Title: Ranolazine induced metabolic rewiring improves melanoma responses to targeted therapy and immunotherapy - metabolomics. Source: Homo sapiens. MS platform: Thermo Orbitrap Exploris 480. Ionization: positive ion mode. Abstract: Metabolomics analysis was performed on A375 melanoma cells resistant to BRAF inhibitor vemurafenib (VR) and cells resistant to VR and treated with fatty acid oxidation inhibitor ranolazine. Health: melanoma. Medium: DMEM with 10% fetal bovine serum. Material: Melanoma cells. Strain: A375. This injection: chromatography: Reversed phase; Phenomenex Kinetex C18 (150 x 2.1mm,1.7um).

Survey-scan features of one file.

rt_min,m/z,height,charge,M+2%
1.98,181.122,1.3e5,-,-
1.98,167.999,1.3e5,-,-
1.98,207.124,1.2e5,-,-
1.98,327.180,1.0e5,-,-
1.98,198.185,9.3e4,-,-
1.98,199.133,8.3e4,-,-
1.98,155.994,8.0e4,-,-
1.98,726.561,7.6e4,-,-
1.99,110.522,8.9e5,-,-
1.99,186.222,7.8e5,1,-
1.99,369.264,3.1e5,-,-
1.99,443.241,2.1e5,-,-
1.99,362.217,2.0e5,-,-
1.99,367.173,1.9e5,-,-
1.99,419.756,1.5e5,2,-
1.99,401.245,1.3e5,-,-
1.99,413.756,1.0e5,-,-
1.99,80.051,1.0e5,-,-
1.99,502.293,9.8e4,-,-
1.99,135.081,9.5e4,-,-
1.99,253.144,8.6e4,-,-
1.99,798.601,7.6e4,-,-
1.99,776.581,6.5e4,-,-
1.99,405.740,6.4e4,-,-
1.99,422.311,1.1e6,1,-
1.99,109.023,6.2e5,-,-
1.99,171.149,4.8e5,-,-
1.99,254.248,3.1e5,-,-
1.99,151.112,2.8e5,-,-
1.99,334.295,2.1e5,-,-
1.99,335.222,1.7e5,-,-
1.99,250.619,1.5e5,-,-
1.99,400.748,1.5e5,-,-
1.99,418.748,1.4e5,-,-
1.99,255.159,1.3e5,-,-
1.99,163.991,1.3e5,-,-
1.99,87.081,1.2e5,-,-
1.99,69.045,1.1e5,-,-
1.99,237.149,1.1e5,-,-
1.99,438.298,1.1e5,-,-
1.99,241.180,9.5e4,-,-
1.99,392.732,7.8e4,-,-
1.99,311.222,7.5e4,-,-
1.99,255.196,7.2e4,-,-
1.99,394.743,7.1e4,-,-
1.99,356.294,5.6e4,-,-
2.00,391.284,7.6e5,1,-
2.00,297.167,1.5e5,-,-
2.00,126.972,1.3e5,-,-
2.00,431.756,1.2e5,2,-
2.00,329.270,1.2e5,-,-
2.00,336.278,1.0e5,-,-
2.00,256.154,9.9e4,-,-
2.00,257.175,9.2e4,-,-
2.00,528.309,8.7e4,-,-
2.00,225.185,7.1e4,-,-
2.00,343.286,1.1e6,-,-
2.00,269.102,6.2e5,-,-
2.00,375.144,5.6e5,-,-
2.00,392.170,4.0e5,-,-
2.00,394.242,3.1e5,-,-
2.00,614.405,3.1e5,1,-
2.00,130.522,2.7e5,-,-
2.00,119.014,2.6e5,-,-
2.00,400.266,2.1e5,-,-
2.00,830.569,1.4e5,-,-
2.00,795.573,1.4e5,-,-
2.00,702.544,1.4e5,-,-
2.00,764.559,1.4e5,-,-
2.00,293.196,1.3e5,-,-
2.00,743.542,1.2e5,-,-
2.00,342.278,1.2e5,-,-
2.00,753.563,1.1e5,-,-
2.00,766.538,1.1e5,-,-
2.00,716.523,1.1e5,-,-
2.00,804.553,9.6e4,-,-
2.00,296.258,9.1e4,-,-
2.01,288.290,4.4e5,-,-
2.01,352.291,2.7e5,2,-
2.01,728.521,1.9e5,-,-
2.01,205.017,1.3e5,-,-
2.01,790.576,9.5e4,-,-
2.01,299.183,9.2e4,-,-
2.01,227.201,9.1e4,-,-
2.01,258.170,7.7e4,-,-
2.02,298.274,3.6e5,-,-
2.02,249.064,3.1e5,-,-
2.02,807.187,1.5e5,-,-
2.02,737.392,5.9e5,2,-
2.02,771.210,4.1e5,-,-
2.02,743.253,4.1e5,-,-
2.02,432.238,3.7e5,-,-
2.02,87.044,3.4e5,-,-
2.02,186.131,3.3e5,-,-
2.02,174.530,3.2e5,-,-
2.02,219.102,3.1e5,-,-
2.02,82.695,3.0e5,-,-
2.02,85.028,2.6e5,-,-
2.02,558.322,2.4e5,-,-
2.02,783.573,1.1e6,-,-
2.02,464.207,1.1e6,-,-
2.02,355.118,1.1e6,-,-
2.02,443.217,1.1e6,-,-
2.02,81.703,1.0e6,-,-
2.02,390.191,1.0e6,1,-
2.02,94.044,1.0e6,-,-
2.02,89.788,1.0e6,-,-
2.02,418.186,9.5e5,1,-
2.02,441.202,7.8e5,-,-
2.02,564.182,7.6e5,2,-
2.02,757.558,7.4e5,-,-
2.02,127.039,7.2e5,-,-
2.02,83.049,6.2e5,-,-
2.02,107.048,6.0e5,-,-
2.02,188.092,5.9e5,-,-
2.02,729.591,5.6e5,-,-
2.02,248.566,4.8e5,-,-
2.02,217.086,4.5e5,-,-
2.02,111.796,4.3e5,-,-
2.02,761.589,4.2e5,-,-
2.02,764.890,4.1e5,-,-
2.02,377.192,4.0e5,-,-
2.02,770.570,3.8e5,1,-
2.02,82.751,3.1e5,-,-
2.02,233.081,3.1e5,-,-
2.02,454.071,3.1e5,-,-
2.02,656.416,3.0e5,-,-
2.02,279.086,2.9e5,-,-
2.02,99.044,2.9e5,-,-
2.02,145.065,2.8e5,-,-
2.02,339.123,2.5e5,-,-
2.02,90.038,2.5e5,-,-
2.02,228.551,2.4e5,-,-
2.02,500.077,2.2e5,-,-
2.02,187.075,1.9e5,-,-
2.02,792.555,1.9e5,-,-
2.02,944.462,1.9e5,2,-
2.02,580.361,1.8e5,-,-
2.02,94.043,1.8e5,-,-
2.03,214.180,8.7e5,-,-
2.03,720.555,7.8e5,1,-
2.03,743.754,7.8e5,-,-
2.03,420.201,7.5e5,-,-
2.03,923.321,7.4e5,2,-
2.03,807.573,7.3e5,-,-
2.03,333.088,7.0e5,2,-
2.03,105.033,6.4e5,-,-
2.03,445.233,5.9e5,-,-
2.03,145.050,5.4e5,-,-
2.03,792.590,4.5e5,1,-
2.03,522.356,4.4e5,-,-
2.03,422.157,4.4e5,-,-
2.03,427.187,4.4e5,-,-
2.03,751.882,4.4e5,2,-
2.03,446.217,4.3e5,-,-
2.03,766.575,4.2e5,-,-
2.03,95.283,3.9e5,-,-
2.03,105.034,3.6e5,-,-
2.03,840.467,3.4e5,-,-
2.03,268.578,3.3e5,-,-
2.03,97.029,3.0e5,-,-
2.03,812.214,2.9e5,-,-
2.03,731.607,2.8e5,-,-
2.03,94.295,2.4e5,-,-
2.03,400.106,2.3e5,-,-
2.03,692.523,2.3e5,-,-
2.03,181.101,2.2e5,-,-
2.03,199.180,2.1e5,-,-
2.03,484.244,2.1e5,-,-
2.03,442.338,2.1e5,-,-
2.03,95.282,1.9e5,-,-
2.03,78.287,1.6e5,-,-
2.03,704.523,9.7e5,1,-
2.03,834.601,7.8e5,1,-
2.03,417.202,6.1e5,-,-
2.03,781.557,5.3e5,-,-
2.03,82.253,4.9e5,-,-
2.03,716.559,3.4e5,-,-
2.03,445.197,3.3e5,-,-
2.03,495.098,3.3e5,-,-
2.03,461.228,3.2e5,-,-
2.03,930.953,2.7e5,-,-
2.03,776.559,2.6e5,-,-
2.03,419.279,2.3e5,-,-
2.03,101.060,2.3e5,-,-
2.03,213.142,2.2e5,-,-
2.03,195.080,2.1e5,-,-
2.03,297.242,1.8e5,-,-
2.03,117.102,1.3e5,-,-
2.04,701.560,9.1e5,1,-
2.04,718.539,8.9e5,-,-
2.04,207.038,8.4e5,-,-
2.04,675.544,7.2e5,1,-
2.04,689.559,6.3e5,1,-
2.04,832.585,5.4e5,1,-
2.04,678.507,5.1e5,1,-
2.04,236.556,4.6e5,-,-
2.04,924.324,4.0e5,2,-
2.04,755.540,3.9e5,-,-
2.04,385.111,2.9e5,-,-
2.04,458.254,2.8e5,-,-
2.04,778.575,2.5e5,-,-
2.04,195.043,2.3e5,-,-
2.04,254.248,2.3e5,-,-
2.04,725.557,2.3e5,-,-
2.04,567.679,2.0e5,-,-
2.04,795.609,1.6e5,-,-
2.04,558.824,1.4e5,-,-
2.04,691.547,1.2e5,-,-
2.04,711.372,8.9e5,1,-
2.04,110.522,8.0e5,-,-
2.04,657.252,7.4e5,-,-
2.04,459.074,4.9e5,-,-
2.04,249.064,4.5e5,-,-
2.04,765.391,3.5e5,-,-
2.04,242.011,3.0e5,-,-
2.04,769.593,2.7e5,-,-
2.04,110.519,2.4e5,-,-
2.04,717.591,2.3e5,-,-
2.04,132.066,1.0e5,-,-
2.05,353.230,9.9e5,1,-
2.05,313.237,8.5e5,-,-
2.05,203.091,7.5e5,-,-
2.05,743.309,2.7e5,-,-
2.05,294.155,7.2e5,-,-
2.05,157.050,6.0e5,-,-
2.05,195.138,3.0e5,-,-
2.05,742.539,2.9e5,-,-
2.05,728.522,2.6e5,1,-
2.05,84.081,2.4e5,-,-
2.05,99.014,2.2e5,-,-
2.05,203.081,1.8e5,-,-
2.05,214.253,1.5e5,-,-
2.05,111.522,1.4e5,-,-
2.05,793.558,1.3e5,-,-
2.05,185.117,1.2e5,-,-
2.05,116.071,8.5e4,-,-
2.06,780.553,9.5e5,-,-
2.06,760.579,8.7e5,-,-
2.06,754.537,6.7e5,-,-
2.06,81.395,4.9e5,-,-
2.06,482.324,4.8e5,1,-
2.06,719.542,4.2e5,-,-
2.06,794.570,3.3e5,-,-
2.06,724.528,3.0e5,-,-
2.06,78.175,2.8e5,-,-
2.06,397.324,2.7e5,-,-
2.06,830.568,2.2e5,1,-
2.06,767.578,1.9e5,-,-
2.06,777.563,1.5e5,-,-
2.06,89.843,1.1e5,-,-
2.06,330.163,1.1e5,-,-
2.06,448.197,1.1e5,-,-
2.06,91.505,1.1e5,-,-
2.06,141.091,1.0e5,-,-
2.06,157.013,9.8e4,-,-
2.06,142.123,8.5e4,-,-
2.06,343.286,1.2e6,2,-
2.06,745.558,6.5e5,-,-
2.06,731.542,6.4e5,-,-
2.06,768.554,5.6e5,-,-
2.06,74.060,4.9e5,-,-
2.06,84.286,4.1e5,-,-
2.06,752.560,3.5e5,-,-
2.06,708.545,3.2e5,-,-
2.06,225.196,2.6e5,-,-
2.06,213.601,2.1e5,-,-
2.06,97.076,2.1e5,-,-
2.06,730.594,1.8e5,-,-
2.06,122.071,1.7e5,-,-
2.06,84.044,1.1e5,-,-
2.06,156.991,8.3e4,-,-
2.06,187.108,7.5e4,-,-
2.07,140.082,7.8e5,-,-
2.07,750.544,6.7e5,-,-
2.07,115.050,3.4e5,-,-
2.07,103.087,2.8e5,-,-
2.07,223.096,1.4e5,-,-
2.07,117.066,1.2e5,-,-
2.07,797.589,1.1e5,-,-
2.07,271.190,1.1e5,-,-
2.07,144.102,1.0e5,-,-
2.07,279.217,8.3e4,-,-
2.07,114.055,8.0e4,-,-
2.07,816.590,7.7e4,-,-
2.07,141.066,6.9e4,-,-
2.07,253.180,6.8e4,-,-
2.07,115.964,6.1e4,-,-
2.07,496.340,1.1e6,1,-
2.07,90.008,2.9e5,-,-
2.07,318.300,2.6e5,-,-
2.07,235.190,2.5e5,-,-
2.07,149.023,2.3e5,-,-
2.07,690.544,1.9e5,-,-
2.07,269.211,1.8e5,-,-
2.07,163.075,1.4e5,-,-
2.07,78.505,1.3e5,-,-
2.07,257.172,1.2e5,-,-
2.07,126.972,9.6e4,-,-
2.07,331.284,7.7e4,-,-
2.07,749.579,6.2e4,-,-
2.07,302.305,7.9e5,1,-
2.07,223.988,4.1e5,-,-
2.07,374.160,2.8e5,-,-
2.07,392.288,2.1e5,-,-
2.07,261.110,1.9e5,-,-
2.07,119.014,1.8e5,-,-
2.07,84.398,1.7e5,-,-
2.07,329.139,1.3e5,-,-
2.07,77.999,1.2e5,-,-
2.07,336.278,1.2e5,-,-
2.07,167.999,1.2e5,-,-
2.07,717.563,1.1e5,-,-
2.07,766.539,1.1e5,-,-
2.07,175.090,1.1e5,-,-
2.07,431.095,1.0e5,-,-
2.07,210.185,9.5e4,-,-
2.07,819.610,8.4e4,-,-
2.07,773.023,6.3e4,-,-
2.07,371.316,5.6e4,-,-
2.07,85.843,5.5e4,-,-
2.07,78.616,5.1e4,-,-
2.08,769.557,2.8e5,-,-
2.08,394.242,2.7e5,-,-
2.08,258.279,2.4e5,-,-
2.08,346.165,2.0e5,-,-
2.08,69.070,1.7e5,-,-
2.08,136.022,1.3e5,-,-
2.08,405.740,1.1e5,-,-
2.08,724.440,1.1e5,-,-
2.08,346.332,1.0e5,-,-
2.08,239.128,8.7e4,-,-
2.08,183.021,8.3e4,-,-
2.08,229.180,7.3e4,-,-
2.08,828.552,7.0e4,-,-
2.08,138.995,5.7e4,-,-
2.08,171.076,5.4e4,-,-
2.08,250.178,7.8e5,1,-
2.08,406.748,5.2e5,2,-
2.08,500.379,1.6e5,-,-
2.08,716.523,1.6e5,1,-
2.08,420.258,1.2e5,-,-
2.08,273.091,1.2e5,-,-
2.08,184.073,1.1e5,-,-
2.08,182.588,8.3e4,-,-
2.08,379.725,8.2e4,-,-
2.08,414.254,7.9e4,-,-
2.08,90.055,7.8e4,-,-
2.09,352.291,4.2e5,-,-
2.09,404.170,4.1e5,1,-
2.09,118.528,3.3e5,-,-
2.09,211.169,2.9e5,-,-
2.09,193.159,2.6e5,-,-
2.09,109.522,2.4e5,-,-
2.09,400.748,2.0e5,-,-
2.09,431.756,1.8e5,-,-
2.09,175.148,1.7e5,-,-
2.09,68.993,1.6e5,-,-
2.09,194.115,5.6e4,-,-
2.09,858.600,5.6e4,-,-
2.09,213.146,8.6e5,1,-
2.09,191.164,4.2e5,-,-
2.09,399.764,4.1e5,1,-
2.09,387.144,1.2e5,-,-
2.09,100.510,9.1e4,-,-
2.09,149.988,7.7e4,-,-
2.09,706.584,7.6e4,-,-
2.09,351.283,7.5e4,-,-
2.09,360.181,7.4e4,-,-
2.09,378.243,7.0e4,-,-
2.09,173.117,6.7e4,-,-
2.09,109.524,6.4e4,-,-
2.09,240.196,6.2e4,-,-
2.10,110.522,1.0e6,-,-
2.10,109.023,7.4e5,-,-
2.10,130.533,4.7e5,-,-
2.10,223.064,3.4e5,-,-
2.10,524.335,2.3e5,1,-
2.10,255.159,1.2e5,-,-
2.10,398.311,8.3e4,-,-
2.10,325.199,8.2e4,-,-
2.10,285.206,8.2e4,-,-
2.10,183.988,8.0e4,-,-
2.10,692.559,7.0e4,-,-
2.10,123.055,6.7e4,-,-
2.10,108.023,5.8e4,-,-
2.10,81.171,5.6e4,-,-
2.10,99.014,2.1e5,-,-
2.10,111.522,1.6e5,-,-
2.10,151.112,1.0e5,-,-
2.10,423.142,8.9e4,-,-
2.10,433.265,6.2e4,-,-
2.11,418.186,5.6e5,1,-
2.11,751.547,3.2e5,-,-
2.11,272.258,3.0e5,1,-
2.11,401.245,2.0e5,-,-
2.11,344.289,1.5e5,-,-
2.11,401.160,1.5e5,-,-
2.11,413.756,1.3e5,-,-
2.11,195.174,9.0e4,-,-
